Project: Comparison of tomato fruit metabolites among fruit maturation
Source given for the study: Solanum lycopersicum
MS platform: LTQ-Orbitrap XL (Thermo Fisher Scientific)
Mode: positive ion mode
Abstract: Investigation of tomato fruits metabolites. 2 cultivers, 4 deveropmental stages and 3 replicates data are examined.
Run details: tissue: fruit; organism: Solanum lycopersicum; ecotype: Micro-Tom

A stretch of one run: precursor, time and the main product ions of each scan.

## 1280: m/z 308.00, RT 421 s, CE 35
166.90 | 260 / 233.81 | 211 / 262.98 | 206 / 266.76 | 292 / 271.23 | 442 / 272.80 | 961 / 288.05 | 402 / 290.34 | 652 / 290.95 | 999 / 298.36 | 231

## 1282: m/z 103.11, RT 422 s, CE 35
102.54 | 999 / 103.51 | 264

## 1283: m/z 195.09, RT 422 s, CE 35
192.79 | 999

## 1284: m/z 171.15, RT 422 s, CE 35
170.63 | 999 / 171.53 | 23

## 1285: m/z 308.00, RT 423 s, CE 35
128.83 | 172 / 154.81 | 57 / 234.79 | 240 / 273.16 | 79 / 277.87 | 53 / 279.98 | 80 / 287.73 | 58 / 290.70 | 999 / 298.30 | 107 / 299.34 | 343

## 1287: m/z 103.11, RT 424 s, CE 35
102.51 | 999 / 103.56 | 221

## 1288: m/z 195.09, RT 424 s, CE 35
194.58 | 999

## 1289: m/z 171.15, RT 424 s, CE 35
142.96 | 999

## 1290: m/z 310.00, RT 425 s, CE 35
167.80 | 58 / 245.78 | 225 / 251.85 | 211 / 264.87 | 591 / 274.09 | 65 / 274.96 | 68 / 275.75 | 90 / 281.82 | 168 / 291.80 | 999 / 300.67 | 212

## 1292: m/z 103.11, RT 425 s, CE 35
102.55 | 999 / 103.48 | 245

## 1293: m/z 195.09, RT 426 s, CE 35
176.88 | 999

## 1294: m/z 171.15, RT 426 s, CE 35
170.64 | 999

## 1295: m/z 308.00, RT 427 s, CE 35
154.83 | 546 / 211.78 | 287 / 214.76 | 510 / 234.81 | 289 / 249.73 | 365 / 263.09 | 999 / 266.84 | 689 / 272.08 | 431 / 272.78 | 287 / 287.11 | 259

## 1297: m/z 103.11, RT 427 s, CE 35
102.52 | 999

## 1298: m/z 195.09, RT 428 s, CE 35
194.66 | 999

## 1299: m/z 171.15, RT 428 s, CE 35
170.66 | 999

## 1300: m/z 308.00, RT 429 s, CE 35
108.85 | 174 / 134.82 | 269 / 196.84 | 408 / 234.78 | 999 / 243.76 | 837 / 283.87 | 216 / 291.82 | 132

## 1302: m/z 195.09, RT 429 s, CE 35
194.63 | 999

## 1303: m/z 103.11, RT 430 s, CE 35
102.47 | 999 / 103.58 | 228

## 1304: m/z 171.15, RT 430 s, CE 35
170.59 | 999

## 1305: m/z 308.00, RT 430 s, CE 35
185.88 | 213 / 196.78 | 399 / 217.91 | 172 / 234.74 | 152 / 244.05 | 999 / 262.94 | 451 / 272.29 | 215 / 272.97 | 251 / 276.79 | 636 / 284.83 | 113

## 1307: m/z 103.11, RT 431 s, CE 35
101.04 | 999

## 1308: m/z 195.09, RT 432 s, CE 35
194.61 | 999

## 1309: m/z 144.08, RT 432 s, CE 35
143.64 | 999 / 144.58 | 70

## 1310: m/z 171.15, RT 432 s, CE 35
168.01 | 999

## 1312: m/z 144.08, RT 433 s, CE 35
135.13 | 999

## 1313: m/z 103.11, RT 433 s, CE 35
102.53 | 999 / 103.61 | 218

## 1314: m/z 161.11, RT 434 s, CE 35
160.60 | 999

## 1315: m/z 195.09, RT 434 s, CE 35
176.82 | 999

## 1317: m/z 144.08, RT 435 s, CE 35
143.63 | 999

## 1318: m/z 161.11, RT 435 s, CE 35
160.58 | 999

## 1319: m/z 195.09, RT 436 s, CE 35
194.61 | 999

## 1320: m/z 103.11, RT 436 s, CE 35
102.57 | 999 / 103.48 | 272

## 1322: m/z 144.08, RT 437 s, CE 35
143.64 | 999

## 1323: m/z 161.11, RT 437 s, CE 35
160.56 | 999

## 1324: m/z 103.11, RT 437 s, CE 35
102.53 | 999 / 103.55 | 277

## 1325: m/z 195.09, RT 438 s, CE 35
194.59 | 999

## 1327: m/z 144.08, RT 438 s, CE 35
143.68 | 999 / 144.56 | 73

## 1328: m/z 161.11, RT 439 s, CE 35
160.56 | 999

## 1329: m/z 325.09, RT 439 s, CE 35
324.65 | 999

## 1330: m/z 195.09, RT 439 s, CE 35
194.69 | 999

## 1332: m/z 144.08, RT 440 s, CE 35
143.60 | 999 / 144.57 | 81

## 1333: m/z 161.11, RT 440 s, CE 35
160.58 | 999

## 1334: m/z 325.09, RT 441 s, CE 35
306.72 | 999

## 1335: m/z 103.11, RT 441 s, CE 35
102.50 | 999 / 103.46 | 265

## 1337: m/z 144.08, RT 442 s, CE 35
143.62 | 999 / 144.57 | 67

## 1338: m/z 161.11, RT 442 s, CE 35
160.57 | 999

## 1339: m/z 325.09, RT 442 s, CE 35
324.65 | 999

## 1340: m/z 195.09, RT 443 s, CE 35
194.62 | 999

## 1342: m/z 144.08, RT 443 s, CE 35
143.63 | 999 / 144.55 | 70

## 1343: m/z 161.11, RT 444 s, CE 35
142.87 | 999

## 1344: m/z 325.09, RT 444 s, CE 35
144.82 | 877 / 206.84 | 181 / 248.85 | 563 / 270.30 | 307 / 270.91 | 215 / 271.70 | 573 / 278.73 | 999 / 283.81 | 518 / 304.86 | 125 / 316.39 | 517

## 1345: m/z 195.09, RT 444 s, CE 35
131.84 | 999

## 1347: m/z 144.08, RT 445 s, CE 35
143.63 | 999

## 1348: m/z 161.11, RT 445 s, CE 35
142.87 | 30 / 143.81 | 999

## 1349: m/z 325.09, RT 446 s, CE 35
306.71 | 999

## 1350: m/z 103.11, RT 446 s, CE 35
102.54 | 999

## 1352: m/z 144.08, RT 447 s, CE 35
143.62 | 999 / 144.57 | 73

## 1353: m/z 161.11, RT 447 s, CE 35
160.57 | 999

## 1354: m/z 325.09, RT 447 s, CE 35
306.79 | 999

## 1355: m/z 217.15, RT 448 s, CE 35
171.89 | 235 / 175.83 | 218 / 199.77 | 999 / 200.76 | 226 / 208.11 | 48

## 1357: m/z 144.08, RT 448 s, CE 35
143.62 | 999 / 144.56 | 75

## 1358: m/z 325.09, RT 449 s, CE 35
163.84 | 24 / 181.93 | 24 / 220.76 | 27 / 266.73 | 189 / 281.19 | 46 / 288.71 | 139 / 289.81 | 20 / 306.76 | 999 / 307.82 | 30 / 313.03 | 38

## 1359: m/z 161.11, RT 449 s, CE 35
152.01 | 999

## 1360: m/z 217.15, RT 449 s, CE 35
200.92 | 999

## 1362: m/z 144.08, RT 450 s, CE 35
143.59 | 999

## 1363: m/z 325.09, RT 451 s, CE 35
306.75 | 999

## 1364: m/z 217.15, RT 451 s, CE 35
199.80 | 999

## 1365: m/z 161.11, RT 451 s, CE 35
160.54 | 999

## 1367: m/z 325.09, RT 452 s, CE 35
306.78 | 999

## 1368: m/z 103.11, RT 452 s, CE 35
102.48 | 999 / 103.54 | 286

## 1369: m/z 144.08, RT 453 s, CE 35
143.58 | 999 / 144.57 | 111

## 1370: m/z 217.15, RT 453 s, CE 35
198.02 | 999

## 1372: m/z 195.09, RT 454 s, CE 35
194.59 | 999

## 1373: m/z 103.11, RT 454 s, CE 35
102.52 | 999 / 103.50 | 337

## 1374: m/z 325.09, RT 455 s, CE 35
196.80 | 21 / 204.78 | 26 / 232.74 | 41 / 246.83 | 23 / 264.79 | 111 / 266.19 | 25 / 266.82 | 172 / 279.03 | 29 / 306.69 | 999 / 322.74 | 24

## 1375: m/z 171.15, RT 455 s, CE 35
152.15 | 622 / 152.83 | 999

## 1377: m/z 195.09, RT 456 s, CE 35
194.60 | 999

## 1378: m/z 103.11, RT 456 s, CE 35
102.49 | 999 / 103.57 | 346

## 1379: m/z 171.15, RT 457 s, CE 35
170.62 | 999 / 171.63 | 21

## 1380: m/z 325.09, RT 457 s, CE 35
324.65 | 999

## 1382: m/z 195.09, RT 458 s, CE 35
194.61 | 999

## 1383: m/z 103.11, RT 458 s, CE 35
102.52 | 999 / 103.48 | 244

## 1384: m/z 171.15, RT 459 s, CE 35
170.66 | 999

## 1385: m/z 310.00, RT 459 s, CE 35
147.87 | 130 / 211.93 | 805 / 213.89 | 176 / 230.88 | 99 / 251.98 | 340 / 267.33 | 674 / 292.33 | 999 / 292.94 | 798

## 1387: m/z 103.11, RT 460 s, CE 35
102.51 | 999 / 103.57 | 267

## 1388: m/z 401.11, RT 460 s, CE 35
169.03 | 35 / 238.11 | 15 / 239.84 | 14 / 240.98 | 21 / 268.00 | 19 / 302.71 | 999 / 303.71 | 550 / 355.88 | 35 / 383.71 | 440 / 384.42 | 27

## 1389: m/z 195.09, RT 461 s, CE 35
127.89 | 999

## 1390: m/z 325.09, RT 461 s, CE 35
165.90 | 54 / 208.78 | 22 / 210.86 | 22 / 226.75 | 34 / 246.82 | 36 / 248.94 | 26 / 265.04 | 47 / 266.96 | 69 / 279.69 | 35 / 306.90 | 999

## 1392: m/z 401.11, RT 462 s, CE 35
150.87 | 34 / 238.24 | 30 / 302.75 | 999 / 303.84 | 544 / 323.70 | 30 / 337.24 | 73 / 337.88 | 26 / 355.73 | 45 / 380.84 | 39 / 383.89 | 199

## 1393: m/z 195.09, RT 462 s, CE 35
194.64 | 999

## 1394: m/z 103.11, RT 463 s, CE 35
102.50 | 999 / 103.51 | 329

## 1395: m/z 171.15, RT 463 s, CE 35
170.65 | 999

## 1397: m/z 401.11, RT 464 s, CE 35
208.80 | 62 / 232.80 | 17 / 302.78 | 999 / 303.72 | 312 / 324.97 | 14 / 352.78 | 22 / 355.81 | 28 / 364.94 | 40 / 365.76 | 19 / 383.73 | 223

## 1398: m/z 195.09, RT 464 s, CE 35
137.00 | 785 / 173.93 | 530 / 185.88 | 999

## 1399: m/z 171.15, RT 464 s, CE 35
170.68 | 999

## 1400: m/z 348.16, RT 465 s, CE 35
168.64 | 190 / 276.85 | 45 / 329.93 | 321 / 330.59 | 999

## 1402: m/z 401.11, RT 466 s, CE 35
282.72 | 29 / 294.80 | 28 / 302.71 | 999 / 303.83 | 308 / 310.79 | 16 / 337.82 | 57 / 340.14 | 20 / 354.86 | 58 / 383.33 | 34 / 383.94 | 43

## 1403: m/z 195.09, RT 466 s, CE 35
194.66 | 999

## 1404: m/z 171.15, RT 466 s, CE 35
151.91 | 999
